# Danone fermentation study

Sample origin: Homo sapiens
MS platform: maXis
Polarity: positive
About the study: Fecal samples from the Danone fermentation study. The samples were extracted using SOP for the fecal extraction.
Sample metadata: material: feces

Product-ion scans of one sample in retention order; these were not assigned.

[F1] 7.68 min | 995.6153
strong (>30%): 995.603
medium (5-30%): 533.369 799.484 992.700 993.678
weak (<5%): 105.043 210.124 215.070 233.170 307.139 361.883 401.202 419.247 496.360 524.381 531.350 793.418 981.418

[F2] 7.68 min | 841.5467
strong (>30%): 841.547
medium (5-30%): 189.115 199.140 365.134 367.114 401.289 403.301 411.144 427.302 467.432 471.322 489.342 490.310 490.347 497.365 526.304 533.361 837.566

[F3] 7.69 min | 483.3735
strong (>30%): 481.359 483.380
medium (5-30%): 149.099
weak (<5%): 89.062 97.099 107.090 126.076 140.067 153.124 157.122 221.128 284.128 307.259 390.858 420.218 466.912 474.721 481.249

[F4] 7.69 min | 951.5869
strong (>30%): 951.576
medium (5-30%): 533.364
weak (<5%): 99.118 147.080 155.085 157.098 237.169 324.742 377.155 378.060 399.298 519.374 591.303 700.485 827.098 889.574 934.495 948.607

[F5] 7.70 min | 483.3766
strong (>30%): 483.378
medium (5-30%): 481.360
weak (<5%): 87.043 98.105 99.116 125.085 135.073 165.001 169.030 199.912 233.079 239.241 305.971 395.332 439.525 445.335 481.296 481.462

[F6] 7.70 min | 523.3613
strong (>30%): 521.336 523.356
medium (5-30%): 101.071 131.108 163.075 229.143 520.812
weak (<5%): 75.043 111.076 137.065 193.132 295.221 309.202 311.262 345.329 375.199 485.357 495.220

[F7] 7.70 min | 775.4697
strong (>30%): 775.468
medium (5-30%): 227.139 292.883 337.100 429.332 444.874 772.607 773.480 773.517
weak (<5%): 133.090 141.168 191.106 369.200 415.182 652.466 771.525 772.447 773.404

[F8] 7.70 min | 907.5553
strong (>30%): 907.551
weak (<5%): 115.079 142.103 202.036 209.184 266.196 335.218 437.338 446.312 459.213 751.516 810.696 903.519 903.660 904.506 904.638 904.904 905.541

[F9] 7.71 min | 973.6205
strong (>30%): 973.619
medium (5-30%): 323.085 367.114 411.146 471.334 507.269 515.357 533.361 559.382 621.412 639.352 818.485 953.646 968.625 969.607 970.527 970.618 971.603

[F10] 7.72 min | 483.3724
strong (>30%): 481.363 483.379
medium (5-30%): 125.096 171.098 183.227 465.365
weak (<5%): 83.083 85.098 99.113 107.069 119.071 156.172 177.036 179.100 292.965 318.290 362.024 365.143

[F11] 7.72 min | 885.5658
strong (>30%): 885.567
medium (5-30%): 243.122 367.111 411.143 445.314 471.317 489.336 490.342 534.362 720.478 881.622 883.613
weak (<5%): 89.062 249.117 445.366 531.278 595.336 883.493

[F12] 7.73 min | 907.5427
strong (>30%): 907.549
weak (<5%): 109.029 167.107 179.133 340.201 353.873 445.305 474.354 593.395 598.422 622.249 785.902 854.504 885.600 903.913 904.248 904.628 905.535

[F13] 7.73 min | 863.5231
strong (>30%): 863.522
medium (5-30%): 357.282 551.322
weak (<5%): 125.097 195.049 240.216 303.200 317.160 320.118 326.795 337.105 350.201 467.237 529.380 552.306 713.506 861.568 861.645

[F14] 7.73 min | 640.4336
strong (>30%): 325.199 337.107 640.429
medium (5-30%): 115.073 185.113 186.125 206.981 255.152 283.267 311.294 313.205 326.211 338.106 339.084 636.414 637.411 638.403 638.521

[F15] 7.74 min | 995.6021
strong (>30%): 995.605
medium (5-30%): 133.086 337.112 991.610
weak (<5%): 141.168 149.151 163.143 164.931 190.124 324.870 357.264 559.268 586.399 660.367 680.095 938.506 969.072 993.601

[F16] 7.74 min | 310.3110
strong (>30%): 310.314
medium (5-30%): 97.102 99.077 100.075 111.118 125.094 135.116 142.121 155.081 175.141 181.164 269.101 270.275 275.267 285.063 293.208 293.286 295.288

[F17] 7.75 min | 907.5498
strong (>30%): 907.556
medium (5-30%): 904.620
weak (<5%): 157.129 192.934 291.155 302.209 337.208 357.266 489.342 536.258 593.330 594.321 662.385 885.580 903.550 903.727 904.400 905.634

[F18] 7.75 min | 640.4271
strong (>30%): 325.200 337.109 640.424
medium (5-30%): 115.073 185.204 186.120 192.076 214.143 311.297 326.202 329.198 338.114 445.281 563.126 636.925 637.474 637.969 638.593

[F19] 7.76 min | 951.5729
strong (>30%): 951.574
weak (<5%): 357.260 401.292 415.168 416.813 445.308 447.745 453.293 489.343 516.784 533.365 538.578 576.428 591.272 609.324 633.340 903.949 948.397

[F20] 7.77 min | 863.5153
strong (>30%): 863.525
medium (5-30%): 489.339
weak (<5%): 89.042 133.071 169.027 175.141 223.084 262.913 333.217 443.165 525.216 525.287 526.310 592.632 830.734 835.539 860.595 861.570

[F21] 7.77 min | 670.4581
strong (>30%): 670.456
medium (5-30%): 175.136 186.124 215.149 365.133 667.389 667.446 667.509 667.974 668.516
weak (<5%): 175.104 233.171 244.166 261.117 325.191 545.368 659.976 668.432

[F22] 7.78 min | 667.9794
strong (>30%): 357.260 665.440 666.444 667.986
medium (5-30%): 117.091 186.129 244.173 273.172 279.063 310.279 325.122 358.256 365.135 366.140 401.288 543.421 563.372 659.978

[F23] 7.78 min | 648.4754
strong (>30%): 337.104
medium (5-30%): 117.091 175.136 204.153 233.175 338.109 645.404 645.929
weak (<5%): 99.083 146.109 166.125 205.156 237.073 291.220 312.676 386.764 642.416 645.468

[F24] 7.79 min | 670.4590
strong (>30%): 670.456
medium (5-30%): 117.092 175.133 215.150 325.204 365.139 667.428 667.509 667.979 668.490
weak (<5%): 186.124 244.165 302.209 337.113 401.118 446.297 660.980 666.472

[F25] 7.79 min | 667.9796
strong (>30%): 117.091 215.147 244.164 311.295 357.268 365.131 665.436 666.440 667.985
medium (5-30%): 136.103 142.950 233.180 273.195 283.269 291.221 309.279 338.101 659.980

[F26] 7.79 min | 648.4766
strong (>30%): 117.092 175.133 337.105
medium (5-30%): 204.154 233.178 338.110 645.436
weak (<5%): 108.074 147.121 149.059 186.129 208.114 291.218 297.275 509.394 622.437 643.125 645.492

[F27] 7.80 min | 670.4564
strong (>30%): 670.458
medium (5-30%): 117.091 175.135 186.125 365.135 667.982 668.495
weak (<5%): 81.031 157.102 215.138 233.176 244.162 273.181 302.206 325.197 659.488 667.479 667.523

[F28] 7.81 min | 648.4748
strong (>30%): 117.093 337.106
medium (5-30%): 99.080 115.075 175.134 176.136 204.156 233.175 291.217 338.107 645.477
weak (<5%): 159.137 165.122 166.131 289.197 322.087 338.172 645.411

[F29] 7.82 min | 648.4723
strong (>30%): 337.107
medium (5-30%): 99.077 108.086 115.077 117.090 137.110 175.133 204.154 233.176 234.191 262.195 291.217 338.108 366.146
weak (<5%): 101.071 166.121 367.265 407.305

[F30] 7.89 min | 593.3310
strong (>30%): 591.388 593.333
medium (5-30%): 131.072 206.061 226.118 257.033 293.180 309.332 310.313 328.343 421.342 481.287 537.264 538.275 547.364 551.372 584.387 591.450

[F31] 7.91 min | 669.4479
strong (>30%): 669.446
medium (5-30%): 115.076 117.090 215.144 244.166 291.220 297.020 325.197 365.125 387.242 407.212 408.205 563.373 666.387 666.444 666.515 667.416 667.470

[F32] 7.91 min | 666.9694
strong (>30%): 365.138 665.439
medium (5-30%): 99.081 117.089 157.027 175.132 215.019 244.180 309.280 311.300 313.194 325.196 326.203 357.263 505.344 664.468 664.631 666.978

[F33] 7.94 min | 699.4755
strong (>30%): 699.472
medium (5-30%): 81.030 149.038 175.133 177.109 183.028 201.037 215.146 244.175 321.145 337.046 337.091 345.242 349.197 419.303 540.468 697.008 697.514

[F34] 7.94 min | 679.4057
strong (>30%): 337.103 365.136 679.400
medium (5-30%): 117.092 175.135 233.171 338.111 366.136 677.405
weak (<5%): 166.130 204.157 337.062 367.138 377.244 505.346 631.393 666.680 677.500

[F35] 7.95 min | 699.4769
strong (>30%): 699.476
medium (5-30%): 175.129 215.149 337.102 697.006 697.502
weak (<5%): 117.089 133.083 186.125 304.280 381.087 383.209 561.365 676.552 688.504 688.969 689.496 697.424

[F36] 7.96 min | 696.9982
strong (>30%): 117.090 121.070 175.137 205.123 233.176 284.916 306.286 326.262 331.222 401.235 515.831 647.602 678.592 693.608 694.112 695.444 695.489 697.005

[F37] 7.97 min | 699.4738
strong (>30%): 699.480
medium (5-30%): 175.133 273.190 697.004 697.497
weak (<5%): 117.089 118.095 186.121 215.139 233.175 244.166 561.363 621.426 661.450 688.472 688.987 696.422 697.660

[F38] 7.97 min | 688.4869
strong (>30%): 117.091 175.136 186.128 215.147
medium (5-30%): 99.079 101.096 117.073 176.138 233.177 255.158 261.112 302.203 313.203 314.217 337.101 389.244 429.285 685.437

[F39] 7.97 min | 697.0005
strong (>30%): 117.089 697.000
medium (5-30%): 115.075 175.133 195.127 215.148 291.212 312.296 337.106 447.338 471.359 505.337 630.443 678.604 679.454 688.506 695.020 695.477

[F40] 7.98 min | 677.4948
strong (>30%): 175.135 337.105 365.138
medium (5-30%): 87.045 99.081 115.076 117.090 137.108 146.108 195.149 204.156 233.175 291.221 366.139 677.494
weak (<5%): 102.104 338.111 674.427

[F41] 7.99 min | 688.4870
strong (>30%): 117.091 175.132 186.125 215.146
medium (5-30%): 81.030 99.078 101.096 115.075 233.176 234.178 244.168 262.198 273.186 291.218 302.211 389.257 447.295 688.479

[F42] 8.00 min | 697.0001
strong (>30%): 175.133 697.002
medium (5-30%): 117.092 186.129 215.146 233.177 291.218 302.210 311.292 313.200 357.770 447.292 448.291 679.462 688.505 688.984 694.515 695.473

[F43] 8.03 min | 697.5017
strong (>30%): 117.091 175.133 186.125 215.149 233.177 244.169 331.210 389.255 447.284 503.311 621.417 688.492 697.508
medium (5-30%): 311.293 331.724 389.792 688.985 689.503

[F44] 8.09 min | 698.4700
strong (>30%): 698.469
medium (5-30%): 99.080 112.038 117.092 157.125 175.135 233.176 243.161 273.189 447.283 490.379 563.382 688.479 693.623 695.453 695.989 696.413 696.494

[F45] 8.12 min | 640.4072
strong (>30%): 640.417
medium (5-30%): 87.044 133.085 164.932 166.096 200.121 203.128 258.166 287.182 325.193 337.113 503.327 637.356 637.453 637.933 638.283 638.380 638.448

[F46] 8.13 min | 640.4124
strong (>30%): 640.411
medium (5-30%): 87.043 325.193 337.105 637.395 637.441 637.937 638.436
weak (<5%): 81.032 88.049 101.067 200.121 203.124 229.137 258.169 295.236 617.117 617.918

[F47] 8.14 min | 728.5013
strong (>30%): 728.501
medium (5-30%): 117.091 215.146 233.178 302.211 724.590 725.607 726.021 726.523
weak (<5%): 87.045 175.141 337.106 389.255 717.517 724.465 724.967 725.481 726.975

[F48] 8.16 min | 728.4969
strong (>30%): 728.500
medium (5-30%): 117.090 175.132 726.017 726.522
weak (<5%): 100.087 186.127 215.147 233.171 244.162 313.200 389.259 625.588 724.595 724.973 725.407 725.481 725.906

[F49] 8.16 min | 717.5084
strong (>30%): 117.091 175.132 186.120 215.145 233.176 389.257 696.595
medium (5-30%): 115.074 234.184 244.167 273.184 291.214 313.201 505.347 621.418 690.828 715.414 715.520

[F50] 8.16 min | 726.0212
strong (>30%): 117.091 723.393 723.602 724.394 724.465 726.022
medium (5-30%): 175.133 186.125 215.145 233.166 273.187 331.221 621.324 667.322 722.470 723.457 723.543 724.042

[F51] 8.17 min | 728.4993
strong (>30%): 728.500
medium (5-30%): 726.017 726.525
weak (<5%): 117.091 157.122 175.131 186.127 215.143 273.188 313.195 360.247 371.250 389.280 447.284 717.500 718.003 725.403 725.479

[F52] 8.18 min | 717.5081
strong (>30%): 117.092 175.133 186.127 215.148
medium (5-30%): 99.079 118.094 157.103 176.135 233.174 244.171 261.104 273.188 291.216 331.205 447.288 505.338 563.373 622.436

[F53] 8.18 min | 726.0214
strong (>30%): 117.090 175.134 215.146 244.169 723.396 723.541 723.598 724.401 726.022
medium (5-30%): 186.126 233.172 299.725 389.246 447.298 717.506 723.480 724.043 724.479

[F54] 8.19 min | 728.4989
strong (>30%): 728.500
medium (5-30%): 117.090 273.189 726.025 726.521
weak (<5%): 81.031 87.046 175.133 186.124 215.144 244.162 302.215 563.377 679.468 717.512 724.961 725.386 725.487

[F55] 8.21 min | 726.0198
strong (>30%): 117.090 175.133 215.151 505.339 724.466 726.025
medium (5-30%): 81.031 157.121 302.214 331.225 389.255 447.246 447.296 722.483 722.591 723.404 723.474 723.597

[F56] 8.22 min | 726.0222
strong (>30%): 724.470 726.021
medium (5-30%): 117.092 175.134 186.125 215.146 233.175 244.168 273.185 389.256 505.333 563.379 679.470 722.550 722.585 723.389 723.479 724.404

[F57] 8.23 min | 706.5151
strong (>30%): 117.092 175.134 204.154 233.175 365.132 425.315
medium (5-30%): 87.044 99.079 108.085 115.076 137.104 157.119 166.126 234.186 262.197 291.215 703.473 703.653

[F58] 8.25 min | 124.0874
strong (>30%): 124.087
weak (<5%): 82.064

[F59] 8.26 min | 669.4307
strong (>30%): 667.462 669.434
medium (5-30%): 81.031 87.044 101.061 117.090 295.221 325.207 365.140 599.448 646.918 666.958
weak (<5%): 185.118 261.166 312.295 366.132 475.283 666.501

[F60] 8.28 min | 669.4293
strong (>30%): 666.955 669.432
medium (5-30%): 87.045 200.121 203.130 229.145 646.919 667.456
weak (<5%): 101.057 287.187 365.139 366.132 475.301 599.419 646.444 666.376 666.869 667.393

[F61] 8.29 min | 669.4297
strong (>30%): 666.953 669.432
medium (5-30%): 87.045 203.126 258.165 667.451
weak (<5%): 81.030 99.080 101.064 117.093 125.092 204.132 229.142 325.201 359.208 365.133 599.428 646.417

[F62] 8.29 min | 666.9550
strong (>30%): 87.045 200.123 229.141 664.464 666.952
medium (5-30%): 117.092 161.131 258.163 261.165 287.185 311.302 325.199 365.133 599.406 646.416 663.466 664.621 665.430

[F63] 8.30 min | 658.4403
strong (>30%): 87.044
medium (5-30%): 81.032 175.135 200.125 203.126 215.095 215.143 233.176 258.163 261.173 337.103 339.119 482.388 601.297 655.450 655.905 655.953 658.432

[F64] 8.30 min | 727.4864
strong (>30%): 337.105 727.494
medium (5-30%): 117.091 157.124 175.130 215.138 338.110 724.476 724.987 725.023 725.505
weak (<5%): 99.083 244.175 273.187 445.285 447.284 505.331 725.396

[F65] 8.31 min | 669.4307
strong (>30%): 669.431
medium (5-30%): 87.044 666.952 667.452
weak (<5%): 115.057 203.130 244.165 258.162 365.135 366.146 399.228 413.225 495.351 533.329 649.416 650.649 667.520 667.792

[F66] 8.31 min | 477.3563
strong (>30%): 477.353
medium (5-30%): 97.103 151.159 221.191 305.243 337.103 362.197 445.382 471.335
weak (<5%): 99.117 124.051 242.063 244.842 307.097 346.163 393.822 443.385 449.161

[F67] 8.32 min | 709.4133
strong (>30%): 707.400 709.414
medium (5-30%): 337.098 365.139 366.139 651.337 707.460
weak (<5%): 87.045 108.086 117.089 175.138 523.221 552.265 577.274 579.278 653.344 654.355 707.523

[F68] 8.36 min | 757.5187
strong (>30%): 757.520
medium (5-30%): 755.045 755.543
weak (<5%): 99.079 116.086 117.090 175.134 184.072 186.127 215.145 273.189 302.211 313.199 365.131 505.333 679.458 737.503 747.032

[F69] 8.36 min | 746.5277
strong (>30%): 117.091 175.132 186.126 215.144 679.462
medium (5-30%): 81.030 99.078 157.122 184.074 233.176 244.164 273.189 371.242 389.251 621.421 737.500 744.150 744.832

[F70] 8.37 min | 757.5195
strong (>30%): 757.520
medium (5-30%): 755.044 755.545
weak (<5%): 81.031 99.080 117.092 175.134 186.125 215.143 233.175 244.165 273.187 365.135 389.258 447.300 737.498 746.535 747.541

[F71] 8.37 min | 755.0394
strong (>30%): 755.045
medium (5-30%): 117.092 175.133 215.143 233.175 244.166 313.201 331.220 447.293 505.331 563.370 679.468 737.511 744.049 746.530 747.030 747.545 752.536

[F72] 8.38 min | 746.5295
strong (>30%): 117.091 175.133 186.123 215.147 233.175 244.166
medium (5-30%): 81.031 99.081 115.077 273.191 302.209 331.233 389.251 447.290 505.337 563.375 621.423 679.466

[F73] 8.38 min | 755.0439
strong (>30%): 117.090 175.133 755.041
medium (5-30%): 186.124 215.144 233.176 273.188 302.216 337.102 389.248 447.298 505.336 563.381 621.417 737.512 746.538 747.034 752.568

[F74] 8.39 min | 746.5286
strong (>30%): 117.090 175.134 186.124 215.146 233.176 244.167 273.187
medium (5-30%): 99.080 101.095 157.123 302.209 331.227 389.248 447.291 563.382 621.417 679.468 737.502
